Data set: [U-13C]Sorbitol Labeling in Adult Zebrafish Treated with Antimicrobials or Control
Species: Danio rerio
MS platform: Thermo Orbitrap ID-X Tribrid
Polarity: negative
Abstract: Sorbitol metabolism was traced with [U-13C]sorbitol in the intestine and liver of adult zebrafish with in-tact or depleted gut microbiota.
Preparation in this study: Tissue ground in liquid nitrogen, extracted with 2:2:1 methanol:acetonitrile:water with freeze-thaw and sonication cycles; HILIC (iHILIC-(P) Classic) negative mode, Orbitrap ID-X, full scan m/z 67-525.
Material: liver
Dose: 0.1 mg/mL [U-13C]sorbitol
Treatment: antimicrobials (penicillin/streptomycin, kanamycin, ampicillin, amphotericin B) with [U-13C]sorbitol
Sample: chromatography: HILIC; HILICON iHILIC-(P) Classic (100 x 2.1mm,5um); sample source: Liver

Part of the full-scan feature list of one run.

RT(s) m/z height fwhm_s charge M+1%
80 303.145 4.5e3 9 - -
80 373.259 4.0e3 4 - -
80 167.144 3.6e3 5 - -
80 287.223 3.2e3 6 - -
80 309.207 3.1e3 6 - -
80 325.201 3.1e3 4 - -
80 318.174 2.6e3 6 - -
80 838.560 3.7e4 6 - -
80 277.181 2.7e4 5 1 17
80 454.227 1.5e4 5 - -
80 255.226 1.3e4 6 - -
80 844.606 1.2e4 7 1 47
80 424.216 1.2e4 6 - -
80 269.212 1.1e4 6 - -
80 119.032 6.7e3 6 - -
80 772.529 6.7e3 7 1 76
80 255.198 5.1e3 5 - -
80 330.138 5.0e3 4 - -
80 878.591 5.0e3 7 1 54
80 533.312 4.6e3 5 - -
80 267.196 4.2e3 8 - -
80 94.981 3.7e3 5 - -
80 242.148 3.6e3 4 - -
80 824.580 2.9e3 5 - -
80 357.228 2.6e3 6 - -
81 790.539 5.2e4 6 1 46
81 746.513 2.7e4 7 1 47
81 326.143 2.6e4 5 - -
81 840.575 1.8e4 7 1 61
81 842.591 1.8e4 7 1 44
81 788.523 1.2e4 7 1 71
81 295.227 1.0e4 7 - -
81 862.558 9.6e3 7 1 58
81 786.507 9.2e3 5 - -
81 378.232 7.5e3 6 - -
81 774.544 7.3e3 5 1 48
81 792.577 6.9e3 5 - -
81 285.170 5.1e3 6 - -
81 848.581 3.9e3 5 - -
81 281.176 3.3e3 2 - -
81 339.182 3.1e3 4 - -
81 75.009 3.0e3 6 - -
81 265.181 2.7e3 2 - -
81 742.539 1.3e4 6 - -
81 209.154 7.5e3 6 - -
81 255.196 4.6e3 7 - -
81 422.200 4.1e3 5 - -
81 830.592 2.8e3 2 - -
81 283.191 2.7e3 7 - -
82 834.529 4.4e4 5 1 50
82 294.189 8.2e3 5 - -
82 907.534 5.7e3 6 1 66
82 301.202 4.4e3 9 - -
82 851.600 4.3e3 6 - -
82 68.996 4.2e3 3 - -
82 287.186 3.6e3 11 - -
82 744.547 3.5e3 4 - -
82 832.514 3.5e3 2 - -
82 273.170 3.5e3 14 - -
82 850.560 3.0e3 3 - -
82 290.143 3.0e3 7 - -
82 270.215 2.9e3 4 - -
82 358.132 2.6e3 3 - -
82 885.549 3.5e4 6 1 56
82 883.534 2.9e4 6 1 55
82 297.170 2.3e4 6 1 21
82 839.564 2.1e4 6 - -
82 806.498 2.1e4 5 1 46
82 909.549 1.8e4 6 1 62
82 881.518 1.6e4 6 1 60
82 766.539 1.5e4 5 1 41
82 193.159 1.4e4 5 - -
82 400.180 1.1e4 4 - -
82 738.508 1.0e4 6 - -
82 294.170 9.3e3 5 - -
82 307.155 7.1e3 8 - -
82 440.211 6.5e3 8 - -
82 776.523 6.1e3 5 1 46
82 367.234 6.0e3 4 - -
82 362.201 5.5e3 5 - -
82 555.273 5.3e3 5 - -
82 814.561 5.0e3 7 - -
82 116.929 4.9e3 8 - -
82 720.497 4.8e3 6 - -
82 327.146 4.6e3 5 - -
82 296.183 4.4e3 5 - -
82 793.557 3.9e3 5 - -
82 793.580 3.9e3 4 - -
82 289.165 3.9e3 13 - -
82 207.139 3.7e3 12 - -
82 468.243 3.7e3 9 - -
82 275.186 3.6e3 8 - -
82 455.230 3.3e3 5 - -
82 741.527 2.6e3 2 - -
82 73.546 2.5e3 4 - -
83 220.147 3.6e4 5 1 12
83 587.359 2.9e4 4 1 37
83 73.295 1.2e4 6 - -
83 407.168 1.1e4 9 - -
83 73.294 1.0e4 6 - -
83 241.180 9.5e3 4 - -
83 527.304 8.3e3 6 - -
83 271.227 6.9e3 6 - -
83 426.195 6.2e3 5 - -
83 224.165 6.2e3 5 - -
83 375.179 6.0e3 5 - -
83 376.216 5.9e3 5 - -
83 314.107 5.1e3 3 - -
83 787.511 5.1e3 6 - -
83 103.040 5.0e3 10 - -
83 860.539 4.2e3 4 - -
83 603.355 4.1e3 3 - -
83 359.223 4.0e3 7 - -
83 386.200 3.5e3 3 - -
83 299.186 3.5e3 11 - -
83 259.191 3.2e3 9 - -
83 345.147 3.1e3 6 - -
83 329.152 5.9e4 4 - -
83 300.127 1.9e4 5 - -
83 331.149 1.6e4 5 - -
83 714.508 1.3e4 6 1 41
83 736.492 1.3e4 7 1 44
83 861.550 1.1e4 6 - -
83 269.139 9.3e3 11 - -
83 743.542 8.6e3 6 - -
83 396.185 8.1e3 7 - -
83 857.518 7.8e3 5 1 47
83 372.185 6.2e3 6 - -
83 374.200 6.2e3 7 - -
83 226.181 6.1e3 5 - -
83 788.545 6.1e3 4 - -
83 311.223 6.0e3 6 - -
83 389.164 5.6e3 5 - -
83 211.170 5.6e3 6 - -
83 269.141 5.1e3 4 - -
83 621.400 4.9e3 5 - -
83 349.188 4.0e3 5 - -
83 269.176 3.7e3 11 - -
83 73.545 2.6e3 4 - -
83 286.202 4.1e4 4 1 18
83 836.543 6.9e3 4 1 72
83 855.503 5.9e3 6 1 62
83 722.512 5.5e3 7 - -
83 398.200 5.2e3 6 - -
83 239.165 4.1e3 11 - -
83 758.498 3.5e3 6 - -
84 318.229 1.3e4 4 - -
84 197.154 1.2e4 6 - -
84 786.529 1.1e4 5 1 51
84 309.191 9.8e3 4 - -
84 227.166 5.8e3 5 - -
84 301.626 5.2e3 3 - -
84 302.107 5.0e3 4 - -
84 257.212 4.3e3 6 - -
84 78.959 2.8e3 4 - -
84 293.186 3.8e4 5 - -
84 529.320 8.5e3 6 - -
84 276.127 7.8e3 4 - -
84 378.192 6.6e3 7 - -
84 311.170 5.8e3 5 - -
84 360.185 5.0e3 6 - -
84 739.511 4.8e3 6 - -
84 833.518 4.6e3 7 - -
84 303.181 4.4e3 9 - -
84 302.143 4.3e3 6 - -
84 350.200 4.2e3 6 - -
84 313.238 4.1e3 4 - -
84 272.186 3.9e3 4 - -
84 301.130 3.5e3 4 - -
85 513.289 3.8e4 8 1 31
85 370.169 1.9e4 6 1 20
85 348.185 1.4e4 5 - -
85 346.169 1.1e4 8 - -
85 227.165 1.0e4 7 - -
85 859.534 7.0e3 6 - -
85 442.227 6.8e3 7 - -
85 240.134 6.3e3 5 - -
85 231.160 5.0e3 6 - -
85 740.523 4.9e3 6 - -
85 251.165 4.1e3 5 - -
85 760.513 3.0e3 4 - -
85 271.118 2.6e3 4 - -
85 213.149 2.2e4 6 1 14
85 298.111 1.1e4 6 - -
85 325.166 5.4e3 12 - -
85 511.274 5.3e3 3 - -
85 518.315 4.9e3 5 - -
85 264.127 4.7e3 4 - -
85 125.061 4.0e3 6 - -
85 287.106 3.5e3 3 - -
85 139.040 3.2e3 6 - -
85 394.169 2.9e3 7 - -
86 274.112 1.5e4 7 - -
86 799.597 9.1e3 4 1 43
86 205.123 4.8e3 5 - -
86 169.050 4.4e3 7 - -
86 331.176 3.5e3 9 - -
86 258.172 6.6e3 3 - -
86 368.130 5.5e3 5 - -
86 228.070 4.0e3 5 - -
86 83.025 3.8e3 7 - -
86 274.202 3.6e3 4 - -
86 141.055 2.9e3 2 - -
86 336.184 2.5e3 4 - -
87 243.196 7.4e3 6 - -
87 253.111 5.8e3 3 - -
87 262.112 3.9e3 6 - -
87 255.161 3.8e3 4 - -
87 761.582 2.6e4 5 1 46
87 210.077 8.8e3 7 - -
87 258.170 7.2e3 5 - -
87 141.020 4.5e3 2 - -
87 597.307 3.2e3 2 - -
87 334.169 3.1e3 3 - -
87 128.828 2.8e3 3 - -
88 499.274 1.7e4 6 - -
88 235.133 8.1e3 3 - -
88 207.105 4.8e3 4 - -
88 85.029 3.1e3 3 - -
88 251.150 2.0e4 4 - -
88 229.181 1.2e4 3 - -
88 183.139 1.2e4 7 - -
88 441.224 5.0e3 10 - -
88 747.564 3.1e3 3 - -
89 538.320 3.6e4 3 1 33
89 187.134 2.6e4 7 - -
89 253.144 1.9e4 5 - -
89 169.123 1.3e4 5 - -
89 247.118 1.2e4 7 - -
89 779.591 5.0e3 2 - -
89 388.180 4.9e4 3 - -
89 344.154 3.8e4 3 1 30
89 191.107 3.4e4 4 - -
89 308.027 3.1e4 6 - -
89 501.289 2.9e4 4 1 34
89 213.015 2.2e4 2 - -
89 360.148 1.8e4 7 - -
89 381.192 1.5e4 3 - -
89 155.108 1.5e4 4 - -
89 217.144 1.5e4 6 - -
89 372.166 1.5e4 3 - -
89 386.164 1.3e4 3 - -
89 259.155 1.3e4 5 - -
89 433.236 1.1e4 3 - -
89 250.111 9.5e3 4 - -
89 329.160 5.6e3 4 - -
89 87.045 4.7e3 8 - -
90 224.002 6.8e4 2 - -
90 185.118 6.5e4 3 1 9
90 173.424 5.9e4 3 - -
90 199.134 5.1e4 3 - -
90 201.113 4.6e4 4 - -
90 199.097 3.0e4 4 - -
90 332.117 2.5e4 2 - -
90 214.145 2.3e4 2 - -
90 543.300 2.3e4 3 - -
90 215.165 2.2e4 3 - -
90 116.928 2.1e4 3 - -
90 336.148 2.0e4 3 - -
90 264.091 1.6e4 2 - -
90 197.118 1.6e4 3 - -
90 229.144 1.4e4 5 - -
90 384.148 1.4e4 3 - -
90 318.138 1.3e4 2 - -
90 113.000 1.1e4 3 - -
90 243.124 1.1e4 4 - -
90 404.175 1.1e4 3 - -
90 221.082 1.1e4 3 - -
90 227.092 1.1e4 20 - -
90 116.071 1.1e4 3 - -
90 181.087 9.4e3 4 - -
90 153.056 8.8e3 4 - -
90 273.134 8.4e3 2 - -
90 201.149 8.1e3 4 - -
90 345.192 7.7e3 4 - -
90 351.217 6.7e3 3 - -
90 362.164 6.3e4 2 1 16
90 163.076 6.0e4 2 - -
90 207.060 5.4e4 3 - -
90 173.423 4.7e4 3 - -
90 452.278 4.6e4 3 1 31
90 183.102 4.5e4 3 - -
90 129.092 4.3e4 2 - -
90 545.279 4.3e4 3 1 31
90 290.106 4.0e4 2 - -
90 245.049 4.0e4 2 - -
90 169.087 3.7e4 3 - -
90 185.082 3.5e4 5 - -
90 364.180 3.4e4 2 - -
90 396.087 2.8e4 2 - -
90 289.102 2.5e4 3 - -
90 179.054 2.4e4 4 - -
90 115.076 2.3e4 4 - -
90 397.187 2.2e4 3 - -
90 215.129 2.2e4 4 - -
90 515.268 2.2e4 2 - -
90 211.097 2.1e4 4 - -
90 436.283 2.0e4 3 - -
90 527.268 1.9e4 3 - -
90 202.079 1.8e4 6 - -
90 476.278 1.7e4 2 - -
90 261.134 1.4e4 4 - -
90 320.154 1.4e4 3 - -
90 245.139 1.3e4 3 - -
90 79.956 1.2e4 3 - -
90 292.122 1.1e4 3 - -
90 390.195 1.1e4 4 - -
90 316.122 1.1e4 3 - -
90 167.071 1.1e4 3 - -
90 154.087 1.0e4 3 - -
90 228.160 1.0e4 4 - -
90 304.122 9.8e3 3 - -
90 225.113 9.5e3 2 - -
90 141.092 8.9e3 4 - -
90 165.055 8.8e3 3 - -
90 136.040 8.8e3 3 - -
90 233.103 8.4e3 5 - -
90 167.107 8.2e3 4 - -
90 127.076 8.2e3 3 - -
90 263.150 7.3e3 2 - -
90 124.040 6.8e3 4 - -
90 88.004 6.1e3 3 - -
90 132.827 5.2e4 2 - -
90 132.825 4.9e4 3 - -
90 554.346 4.4e4 3 1 29
90 480.309 4.3e4 4 1 33
90 304.112 2.8e4 3 - -
90 478.294 2.6e4 3 - -
90 101.061 2.2e4 4 - -
90 613.302 2.0e4 5 - -
90 133.077 1.8e4 3 - -
90 115.077 1.6e4 4 - -
90 133.076 1.6e4 3 - -
90 203.092 1.5e4 4 - -
90 384.185 1.4e4 3 1 36
90 132.951 1.3e4 3 - -
90 193.087 1.3e4 5 - -
90 213.113 1.2e4 4 - -
90 231.123 1.2e4 3 - -
90 259.118 1.2e4 9 - -
90 243.160 1.1e4 3 - -
90 531.080 1.0e4 3 - -
90 524.277 1.0e4 3 - -
90 220.065 9.9e3 3 - -
90 580.363 9.6e3 3 - -
90 151.043 9.0e3 6 - -
90 229.054 8.1e3 3 - -
90 531.690 7.9e3 3 - -
90 149.061 7.2e3 5 - -
90 179.046 6.8e3 5 - -
90 213.077 6.7e3 3 - -
90 313.165 5.4e3 3 - -
90 138.020 4.9e3 17 - -
90 347.172 4.4e3 5 - -
91 242.049 4.3e4 3 - -
91 155.071 2.6e4 5 - -
91 203.129 1.9e4 4 - -
91 197.082 1.7e4 2 - -
91 199.061 1.6e4 6 - -
91 262.075 1.2e4 3 - -
91 169.098 1.0e4 7 - -
91 272.096 8.5e3 6 - -
91 285.126 7.2e3 3 - -
91 512.268 6.6e3 3 - -
91 341.161 5.4e3 2 - -
91 189.113 4.4e4 4 - -
91 215.092 1.8e4 4 - -
91 201.025 1.5e4 10 - -
91 217.108 1.4e4 5 - -
91 205.108 1.1e4 3 - -
91 201.077 8.9e3 5 - -
91 115.040 8.4e3 26 - -
91 290.143 8.3e3 3 - -
91 168.103 7.8e3 4 - -
91 250.092 6.3e3 2 - -
91 231.087 5.7e3 3 - -
91 172.142 5.6e3 2 - -
91 243.009 5.0e3 2 - -
91 291.145 4.4e3 3 - -
92 175.097 3.9e4 5 - -
92 614.305 7.1e3 2 - -
92 229.108 6.6e3 6 - -
92 147.030 6.1e3 2 - -
92 153.092 4.1e3 3 - -
92 134.061 3.9e3 2 - -
92 473.218 3.9e3 2 - -
92 173.082 5.8e4 6 - -
92 68.996 2.1e4 3 - -
92 96.969 1.2e4 8 - -
92 180.033 1.1e4 3 - -
92 182.045 6.8e3 5 - -
92 297.076 5.4e3 2 - -
92 130.060 3.7e3 2 - -
92 295.192 3.3e3 3 - -
92 287.150 3.0e3 2 - -
93 234.080 4.0e4 5 - -
93 155.035 4.8e3 4 - -
93 99.045 4.1e3 3 - -
93 491.014 3.6e3 2 - -
93 149.944 3.6e3 2 - -
